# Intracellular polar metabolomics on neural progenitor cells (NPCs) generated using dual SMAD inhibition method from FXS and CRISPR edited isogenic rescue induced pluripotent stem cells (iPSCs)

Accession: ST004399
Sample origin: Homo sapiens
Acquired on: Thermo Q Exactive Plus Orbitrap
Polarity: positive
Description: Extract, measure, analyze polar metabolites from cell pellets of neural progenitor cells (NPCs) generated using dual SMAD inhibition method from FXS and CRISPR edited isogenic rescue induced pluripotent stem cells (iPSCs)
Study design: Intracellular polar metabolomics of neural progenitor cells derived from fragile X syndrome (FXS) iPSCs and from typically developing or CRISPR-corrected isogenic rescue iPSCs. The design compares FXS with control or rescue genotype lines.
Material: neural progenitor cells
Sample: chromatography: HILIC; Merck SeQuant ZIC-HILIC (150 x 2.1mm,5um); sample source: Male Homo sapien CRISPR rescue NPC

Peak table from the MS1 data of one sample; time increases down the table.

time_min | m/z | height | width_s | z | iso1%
7.12 | 91.054 | 2.4e5 | 10 | - | -
7.12 | 195.106 | 2.3e5 | 46 | - | -
7.12 | 165.051 | 1.6e5 | 13 | - | -
7.12 | 146.136 | 1.5e5 | 13 | - | -
7.12 | 200.068 | 1.4e5 | 13 | - | -
7.12 | 146.127 | 1.3e5 | 19 | - | -
7.12 | 124.044 | 1.2e5 | 47 | - | -
7.12 | 146.175 | 1.0e5 | 11 | - | -
7.12 | 160.133 | 8.9e4 | 11 | - | -
7.12 | 150.112 | 7.4e4 | 24 | - | -
7.12 | 278.248 | 6.3e4 | 11 | - | -
7.12 | 259.190 | 5.5e4 | 11 | - | -
7.12 | 177.095 | 5.5e4 | 9 | - | -
7.12 | 207.113 | 5.4e4 | 19 | - | -
7.12 | 124.112 | 5.1e4 | 17 | - | -
7.14 | 173.092 | 8.0e5 | 16 | - | -
7.14 | 146.113 | 4.7e5 | 9 | - | -
7.14 | 89.108 | 2.8e5 | 33 | - | -
7.14 | 124.041 | 2.6e5 | 89 | - | -
7.14 | 146.101 | 1.7e5 | 10 | - | -
7.14 | 203.052 | 1.3e5 | 13 | - | -
7.14 | 146.061 | 9.8e4 | 13 | - | -
7.14 | 135.092 | 8.7e4 | 26 | - | -
7.14 | 202.155 | 8.4e4 | 13 | - | -
7.14 | 96.064 | 7.2e4 | 37 | - | -
7.14 | 186.196 | 7.2e4 | 20 | - | -
7.14 | 114.078 | 7.1e4 | 31 | - | -
7.14 | 148.087 | 6.8e4 | 26 | - | -
7.14 | 171.145 | 6.8e4 | 7 | - | -
7.17 | 164.067 | 5.9e5 | 97 | 1 | 11
7.17 | 89.079 | 4.2e5 | 92 | - | -
7.17 | 810.132 | 3.1e5 | 13 | 1 | 31
7.17 | 356.094 | 1.2e5 | 10 | - | -
7.17 | 244.079 | 8.6e4 | 10 | - | -
7.17 | 185.165 | 7.9e4 | 14 | - | -
7.17 | 114.128 | 5.8e4 | 14 | - | -
7.19 | 244.129 | 1.7e5 | 14 | - | -
7.19 | 416.373 | 1.2e5 | 40 | - | -
7.19 | 274.187 | 1.1e5 | 13 | - | -
7.19 | 146.027 | 9.5e4 | 27 | - | -
